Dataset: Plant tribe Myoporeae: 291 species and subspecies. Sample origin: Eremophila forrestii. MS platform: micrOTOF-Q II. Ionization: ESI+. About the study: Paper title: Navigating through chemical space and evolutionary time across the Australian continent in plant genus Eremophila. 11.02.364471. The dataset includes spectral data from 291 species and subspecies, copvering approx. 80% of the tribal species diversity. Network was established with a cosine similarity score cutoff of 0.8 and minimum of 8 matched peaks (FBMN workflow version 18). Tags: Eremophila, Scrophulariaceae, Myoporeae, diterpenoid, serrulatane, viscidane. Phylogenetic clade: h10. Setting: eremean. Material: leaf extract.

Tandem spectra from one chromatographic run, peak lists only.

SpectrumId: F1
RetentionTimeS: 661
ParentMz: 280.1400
mz_values: [133.065, 147.081, 199.113, 81.034, 105.070, 135.082, 137.061, 227.107, 146.071, 97.029, 148.087, 245.119, 159.081, 119.085, 151.076, 95.048, 171.117, 181.100, 177.091, 129.070, 81.070, 134.069, 131.086, 149.096, 143.086, 93.072, 209.095, 117.070, 145.066, 91.054, 184.088, 163.074, 111.042, 171.084, 200.114, 109.064]
intensity_values: [100, 70, 30, 25, 22, 22, 21, 15, 14, 13, 12, 12, 11, 11, 11, 11, 10, 10, 9, 9, 8, 8, 8, 7, 7, 7, 6, 6, 6, 6, 6, 6, 6, 5, 5, 5]

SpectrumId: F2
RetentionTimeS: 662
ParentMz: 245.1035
mz_values: [105.070, 133.065, 147.081, 81.033, 97.028, 129.069, 91.054, 119.086, 81.070, 146.071, 117.071, 143.085, 79.054, 199.113, 156.093, 137.061, 166.078, 128.062, 135.081, 131.086, 184.089, 145.064, 148.088, 157.101, 109.065, 181.102, 69.033, 115.055, 77.038, 107.087, 142.078, 141.069, 111.045, 165.069, 106.074, 93.071]
intensity_values: [100, 78, 43, 42, 40, 38, 36, 32, 31, 28, 26, 25, 25, 20, 20, 18, 18, 17, 17, 17, 15, 15, 13, 13, 13, 12, 12, 11, 11, 10, 10, 10, 10, 10, 10, 10]

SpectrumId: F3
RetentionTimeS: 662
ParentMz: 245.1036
mz_values: [105.070, 133.065, 129.069, 147.079, 97.028, 91.054, 81.033, 81.070, 146.073, 119.086, 117.069, 143.086, 156.093, 131.085, 199.111, 79.054, 166.077, 137.060, 135.080, 184.090, 145.064, 171.116, 128.063, 93.069, 148.087, 155.087, 109.064, 171.079, 134.068, 107.086, 181.102, 142.077, 69.032, 157.100, 115.056, 95.049]
intensity_values: [100, 80, 41, 40, 40, 37, 37, 29, 28, 27, 25, 24, 21, 19, 19, 18, 18, 17, 17, 16, 14, 13, 13, 12, 12, 12, 11, 11, 10, 10, 9, 9, 9, 8, 8, 8]

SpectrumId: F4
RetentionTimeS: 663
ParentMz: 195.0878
mz_values: [91.056, 131.086, 105.070, 79.054, 116.062, 149.098, 97.029, 93.071, 115.053, 69.033, 129.072, 81.069, 103.052, 77.036, 133.098, 159.079, 95.048, 107.084, 121.100, 119.084, 144.071, 83.047, 150.100, 97.062, 71.045, 98.032, 106.078, 117.071, 177.086, 109.064, 120.097, 169.114, 118.073, 167.084, 92.062, 182.132]
intensity_values: [100, 68, 68, 47, 40, 37, 35, 29, 24, 21, 20, 18, 17, 17, 16, 15, 15, 14, 14, 14, 12, 11, 10, 9, 9, 8, 8, 8, 7, 7, 7, 7, 7, 7, 6, 6]

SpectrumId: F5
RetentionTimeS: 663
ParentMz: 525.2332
mz_values: [245.117, 133.065, 147.081, 246.121, 263.127, 195.102, 227.107, 199.113, 137.060, 177.090, 135.080, 151.076]
intensity_values: [100, 31, 18, 17, 16, 16, 10, 8, 8, 5, 5, 4]

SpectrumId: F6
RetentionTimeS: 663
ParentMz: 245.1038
mz_values: [105.070, 133.065, 97.028, 81.033, 129.070, 147.080, 91.054, 119.085, 143.085, 146.073, 81.069, 79.055, 156.093, 117.070, 199.111, 135.080, 137.060, 171.117, 131.086, 107.085, 128.061, 166.078, 145.065, 181.100, 184.090, 148.087, 142.076, 171.080, 93.070, 115.055, 157.099, 77.038, 69.033, 107.048, 109.065, 155.084]
intensity_values: [100, 81, 43, 42, 41, 41, 40, 32, 28, 27, 26, 23, 22, 22, 21, 20, 20, 19, 18, 17, 16, 16, 15, 15, 15, 13, 12, 12, 12, 11, 11, 11, 10, 10, 9, 9]

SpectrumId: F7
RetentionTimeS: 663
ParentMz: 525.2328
mz_values: [245.117, 133.065, 147.081, 246.121, 263.129, 195.102, 227.106, 137.059, 199.113, 135.081, 177.092]
intensity_values: [100, 28, 17, 15, 14, 12, 9, 9, 5, 5, 4]

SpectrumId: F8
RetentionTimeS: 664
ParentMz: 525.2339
mz_values: [245.117, 133.065, 147.081, 263.129, 246.121, 195.102, 227.108, 137.060, 199.112, 135.081]
intensity_values: [100, 27, 17, 16, 15, 14, 8, 8, 6, 6]

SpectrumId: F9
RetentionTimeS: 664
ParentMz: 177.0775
mz_values: [91.055, 105.073, 116.062, 115.055, 79.052, 131.086, 117.070, 93.070, 129.070, 103.054, 92.055, 121.063, 144.057, 133.096, 119.052, 104.059, 77.037, 149.096, 107.085, 130.073, 159.075, 121.108, 89.044, 119.089, 164.090, 95.046, 106.072, 81.070, 132.091, 135.080]
intensity_values: [100, 55, 36, 31, 26, 25, 18, 16, 15, 15, 12, 11, 10, 8, 8, 8, 7, 7, 7, 7, 7, 6, 5, 5, 5, 5, 5, 5, 5, 5]

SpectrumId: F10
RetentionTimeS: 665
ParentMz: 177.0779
mz_values: [91.053, 131.086, 116.063, 105.069, 115.053, 117.070, 79.053, 132.092, 121.100, 144.058, 133.101, 77.040, 129.070, 118.086, 135.076, 103.051, 109.067, 107.090, 162.068, 93.075, 160.107]
intensity_values: [100, 43, 31, 30, 22, 20, 13, 10, 10, 9, 8, 8, 8, 8, 7, 7, 7, 6, 6, 5, 5]

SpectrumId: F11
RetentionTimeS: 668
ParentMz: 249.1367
mz_values: [83.049, 95.016, 119.087, 147.083, 91.052, 81.070, 133.062, 109.064, 67.053, 121.098, 125.065]
intensity_values: [100, 15, 10, 9, 7, 6, 6, 5, 5, 5, 5]

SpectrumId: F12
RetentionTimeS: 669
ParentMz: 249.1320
mz_values: [83.049, 107.085, 95.012, 135.081, 119.084, 105.073, 147.111, 163.070, 91.055, 155.089, 133.067, 117.072, 84.050, 133.114]
intensity_values: [100, 14, 12, 8, 8, 6, 6, 6, 6, 6, 5, 5, 5, 4]

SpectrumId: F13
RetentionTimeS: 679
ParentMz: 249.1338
mz_values: [83.048, 111.042, 95.048, 147.080, 119.085, 93.068, 109.066, 107.087, 67.053, 159.083, 151.078, 93.033, 149.098, 91.053, 81.072, 95.086, 84.050, 161.091, 92.057, 107.052, 119.049, 133.059, 83.081, 131.087, 121.066]
intensity_values: [100, 20, 12, 10, 10, 9, 7, 7, 6, 6, 6, 5, 5, 5, 5, 5, 5, 5, 4, 4, 4, 4, 4, 4, 4]

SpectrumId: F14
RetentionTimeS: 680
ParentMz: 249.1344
mz_values: [83.049, 93.068, 111.043, 147.081, 105.071, 67.054, 119.085, 95.084, 84.053, 79.057, 149.095, 81.068, 133.101, 133.062, 107.085, 91.054, 123.083]
intensity_values: [100, 12, 11, 9, 9, 8, 8, 7, 6, 6, 6, 5, 5, 5, 5, 4, 4]

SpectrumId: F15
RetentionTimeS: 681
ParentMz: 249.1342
mz_values: [83.049, 111.045, 119.085, 105.070, 67.054, 93.069, 95.050, 151.076, 81.071, 109.062, 149.099, 95.085, 91.055, 79.054, 129.066, 147.082, 121.107, 121.083, 193.079, 107.088, 84.054, 131.087]
intensity_values: [100, 25, 16, 13, 12, 12, 10, 9, 9, 8, 8, 7, 7, 7, 6, 6, 5, 5, 5, 4, 4, 4]

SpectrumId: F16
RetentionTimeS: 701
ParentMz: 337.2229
mz_values: [159.116, 151.112, 177.130, 149.133, 119.088, 107.084, 145.100, 105.069, 163.109, 133.101, 109.100, 93.069, 95.088, 125.097, 137.097, 283.210, 121.103, 123.079, 135.114, 81.069, 147.115, 162.141, 175.110, 161.131, 123.117, 69.072, 301.224, 157.106, 265.192, 178.128, 199.148, 255.213, 193.151, 273.229, 171.111, 149.104]
intensity_values: [100, 97, 80, 46, 41, 40, 31, 30, 29, 28, 27, 27, 21, 20, 18, 18, 15, 15, 15, 14, 14, 13, 13, 12, 12, 12, 12, 11, 11, 10, 10, 10, 10, 9, 9, 8]

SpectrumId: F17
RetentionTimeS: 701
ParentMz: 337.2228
mz_values: [177.126, 151.111, 159.118, 119.085, 133.100, 149.133, 301.214, 107.086, 93.068, 283.205, 163.112, 157.102, 160.119, 121.101, 105.071, 125.095, 137.096, 135.118, 109.105, 178.134, 123.117, 81.068, 95.087, 255.215, 302.218, 209.133, 120.088, 155.107, 135.080, 134.105, 175.109, 145.102, 227.148, 161.141, 173.134, 301.258]
intensity_values: [100, 89, 54, 44, 33, 31, 29, 28, 26, 26, 23, 22, 21, 21, 20, 19, 16, 15, 15, 15, 15, 13, 12, 11, 10, 9, 9, 9, 9, 8, 8, 8, 8, 8, 8, 8]

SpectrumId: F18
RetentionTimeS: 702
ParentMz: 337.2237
mz_values: [151.112, 177.127, 159.116, 119.088, 133.101, 125.095, 149.133, 107.085, 93.071, 137.096, 157.101, 283.204, 163.115, 95.085, 105.070, 121.099, 81.071, 301.220, 145.101, 135.077, 109.101, 178.132, 123.118, 255.215, 69.070, 183.116, 135.118, 160.119, 163.151, 199.148, 91.055, 123.082, 155.102, 265.212, 213.155, 217.162]
intensity_values: [100, 90, 77, 68, 48, 46, 45, 40, 39, 32, 32, 32, 31, 29, 29, 28, 27, 22, 22, 21, 20, 19, 17, 17, 16, 16, 15, 15, 14, 13, 13, 13, 13, 12, 12, 12]

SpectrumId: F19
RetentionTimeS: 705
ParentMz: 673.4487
mz_values: [319.227, 273.222, 301.215, 320.229, 291.230, 274.225, 302.221, 255.211, 159.116, 161.131, 283.203, 320.293, 119.082, 187.147, 256.208]
intensity_values: [100, 44, 41, 17, 15, 12, 9, 8, 8, 8, 5, 5, 5, 4, 4]

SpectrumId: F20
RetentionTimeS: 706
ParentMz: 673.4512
mz_values: [319.226, 273.220, 301.218, 320.227, 291.229, 255.209, 302.227, 274.223, 283.207, 161.131, 119.086]
intensity_values: [100, 40, 36, 16, 14, 11, 8, 7, 6, 6, 4]

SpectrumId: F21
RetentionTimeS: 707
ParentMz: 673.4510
mz_values: [319.227, 301.215, 273.221, 320.227, 291.231, 302.217, 161.132, 255.214, 274.224, 283.208, 159.116, 119.081]
intensity_values: [100, 51, 48, 24, 17, 12, 12, 10, 10, 9, 6, 5]

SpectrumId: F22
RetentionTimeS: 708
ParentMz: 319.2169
mz_values: [159.118, 81.070, 121.101, 119.086, 187.149, 93.070, 215.145, 105.072, 95.086, 201.163, 145.102, 161.134, 107.087, 273.222, 255.208, 131.087, 99.080, 135.118, 91.055, 173.134, 133.101, 197.133, 199.145, 67.054, 143.086, 171.117, 301.219, 157.102, 227.178, 123.118, 79.055, 213.160, 173.098, 147.120, 160.122, 117.068]
intensity_values: [100, 77, 75, 64, 62, 51, 47, 46, 46, 38, 35, 34, 32, 31, 29, 28, 24, 22, 21, 20, 20, 19, 18, 18, 16, 16, 15, 14, 14, 14, 14, 11, 11, 11, 10, 10]

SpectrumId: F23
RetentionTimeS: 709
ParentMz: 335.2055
mz_values: [135.081, 175.112, 159.118, 107.086, 121.103, 119.084, 177.125, 151.113, 93.069, 105.070, 161.134, 157.102, 125.094, 133.100, 81.069, 301.219, 149.132, 123.119, 163.112, 147.118, 121.063, 187.146, 149.097, 283.210, 137.093, 69.070, 85.063, 131.089, 95.087, 299.195, 91.054, 273.216, 145.102, 255.206, 185.145, 241.161]
intensity_values: [100, 86, 51, 37, 36, 32, 32, 29, 27, 25, 24, 20, 20, 20, 18, 16, 16, 15, 15, 14, 14, 13, 13, 13, 12, 11, 11, 11, 11, 10, 10, 10, 9, 9, 9, 9]

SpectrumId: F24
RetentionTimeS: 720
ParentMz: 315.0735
mz_values: [300.062, 301.063, 175.110, 168.000, 105.068, 93.069, 95.089, 109.067, 135.080, 147.117]
intensity_values: [100, 15, 14, 8, 7, 6, 5, 5, 5, 5]

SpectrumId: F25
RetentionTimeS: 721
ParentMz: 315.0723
mz_values: [300.062, 301.066, 175.115, 168.006, 135.084]
intensity_values: [100, 13, 7, 6, 5]

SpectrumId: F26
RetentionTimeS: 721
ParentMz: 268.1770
mz_values: [85.065, 111.042, 121.102, 149.096, 93.069, 167.107, 81.068, 107.085, 151.078, 79.054, 97.064, 86.067, 105.071, 112.046, 177.090, 57.071, 150.099, 168.108, 108.084, 119.089, 123.078, 121.063, 109.080, 83.060, 173.136, 205.163, 234.222, 67.066, 125.058, 233.156, 105.101, 179.079, 131.094]
intensity_values: [100, 54, 51, 36, 29, 15, 14, 14, 14, 10, 10, 9, 8, 8, 7, 6, 6, 6, 6, 6, 6, 6, 5, 5, 5, 5, 5, 5, 5, 5, 4, 4, 4]

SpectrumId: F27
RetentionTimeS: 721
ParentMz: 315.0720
mz_values: [300.062, 301.064]
intensity_values: [100, 17]

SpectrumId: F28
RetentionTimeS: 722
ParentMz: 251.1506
mz_values: [149.096, 85.064, 93.069, 121.102, 111.044, 79.054, 105.069, 97.065, 151.075, 121.065, 107.086, 83.047, 81.070, 91.055, 95.088, 191.146, 131.088, 133.064, 107.050, 150.100, 77.036, 111.080, 145.097, 117.071, 151.110, 97.030, 69.075, 67.056, 147.081, 86.071, 129.087, 233.158, 192.151, 112.042, 119.082, 94.069]
intensity_values: [100, 98, 83, 77, 59, 38, 28, 27, 27, 23, 23, 22, 22, 18, 16, 14, 13, 12, 12, 11, 10, 10, 10, 9, 9, 9, 9, 8, 8, 8, 8, 8, 7, 7, 7, 7]

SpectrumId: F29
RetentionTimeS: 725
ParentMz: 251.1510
mz_values: [121.101, 111.044, 149.098, 93.071, 83.049, 97.065, 85.065, 107.086, 121.065, 79.053, 105.071, 95.086, 151.076, 91.055, 67.054, 131.087, 123.080, 81.068, 109.070, 57.070, 147.079, 133.067, 150.100, 117.068, 77.040, 167.104, 135.112, 119.087, 107.048, 125.101, 122.103, 191.145, 95.050, 69.037, 137.097, 145.102]
intensity_values: [100, 96, 90, 85, 78, 50, 49, 46, 45, 41, 39, 35, 35, 29, 26, 25, 20, 18, 15, 14, 14, 11, 11, 11, 10, 10, 9, 9, 8, 8, 7, 7, 7, 7, 6, 6]

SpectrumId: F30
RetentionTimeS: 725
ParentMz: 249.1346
mz_values: [83.049, 149.097, 111.045, 85.064, 93.070, 67.054, 105.069, 95.086, 121.102, 121.067, 79.055, 107.086, 97.068, 91.053, 119.087, 151.078, 81.068, 131.084, 95.050, 133.068, 123.082, 129.070, 84.056, 145.099, 93.034, 109.066, 57.069, 127.078, 107.050, 147.080, 77.037]
intensity_values: [100, 40, 37, 34, 27, 18, 18, 17, 17, 16, 16, 13, 11, 11, 11, 10, 10, 10, 9, 8, 7, 6, 6, 6, 5, 5, 5, 5, 5, 4, 4]
